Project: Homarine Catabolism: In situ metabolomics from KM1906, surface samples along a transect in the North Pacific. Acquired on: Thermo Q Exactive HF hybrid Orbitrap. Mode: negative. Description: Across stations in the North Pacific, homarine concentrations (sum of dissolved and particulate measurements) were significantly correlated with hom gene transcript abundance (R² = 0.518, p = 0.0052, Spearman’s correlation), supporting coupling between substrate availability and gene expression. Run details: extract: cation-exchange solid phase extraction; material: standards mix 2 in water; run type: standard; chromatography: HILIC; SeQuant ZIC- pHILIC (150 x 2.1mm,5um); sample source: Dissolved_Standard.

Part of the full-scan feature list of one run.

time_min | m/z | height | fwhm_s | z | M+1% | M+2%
2.12 | 124.020 | 5.7e4 | 9 | - | - | -
2.14 | 203.092 | 1.5e5 | 6 | - | - | -
2.14 | 199.007 | 1.1e5 | 6 | - | - | -
2.15 | 154.086 | 1.9e5 | 14 | - | - | -
2.15 | 115.039 | 1.6e5 | 16 | - | - | -
2.15 | 292.009 | 1.0e5 | 5 | - | - | -
2.17 | 284.006 | 3.2e5 | 6 | - | - | -
2.17 | 159.065 | 3.2e5 | 5 | - | - | -
2.17 | 287.077 | 1.8e5 | 5 | - | - | -
2.17 | 138.019 | 1.4e5 | 13 | - | - | -
2.17 | 563.042 | 1.4e5 | 4 | - | - | -
2.17 | 275.114 | 1.2e5 | 5 | - | - | -
2.17 | 146.060 | 1.1e5 | 5 | - | - | -
2.18 | 443.992 | 3.3e5 | 5 | - | - | -
2.18 | 354.065 | 1.5e5 | 7 | - | - | -
2.18 | 195.906 | 1.1e5 | 12 | - | - | -
2.18 | 202.943 | 9.6e4 | 5 | - | - | -
2.20 | 149.000 | 2.8e5 | 5 | - | - | -
2.20 | 287.119 | 1.4e5 | 5 | - | - | -
2.20 | 359.104 | 8.8e4 | 5 | - | - | -
2.20 | 281.249 | 7.0e4 | 6 | - | - | -
2.21 | 92.024 | 3.5e5 | 4 | - | - | -
2.21 | 68.013 | 3.2e5 | 5 | - | - | -
2.21 | 271.088 | 2.3e5 | 5 | - | - | -
2.21 | 86.024 | 2.0e5 | 5 | - | - | -
2.21 | 157.011 | 1.1e5 | 30 | - | - | -
2.21 | 111.019 | 7.0e4 | 32 | - | - | -
2.23 | 231.087 | 2.9e5 | 9 | - | - | -
2.23 | 164.035 | 1.9e5 | 4 | - | - | -
2.23 | 234.041 | 1.8e5 | 4 | - | - | -
2.23 | 123.044 | 1.2e5 | 4 | - | - | -
2.23 | 114.933 | 7.6e4 | 69 | - | - | -
2.24 | 212.236 | 3.5e5 | 6 | - | - | -
2.24 | 212.017 | 2.1e5 | 42 | - | - | -
2.24 | 83.013 | 2.1e5 | 5 | - | - | -
2.24 | 80.916 | 1.9e5 | 4 | - | - | -
2.24 | 129.055 | 1.1e5 | 6 | - | - | -
2.24 | 215.081 | 8.7e4 | 5 | - | - | -
2.24 | 123.950 | 5.9e4 | 7 | - | - | -
2.26 | 240.101 | 2.0e5 | 5 | - | - | -
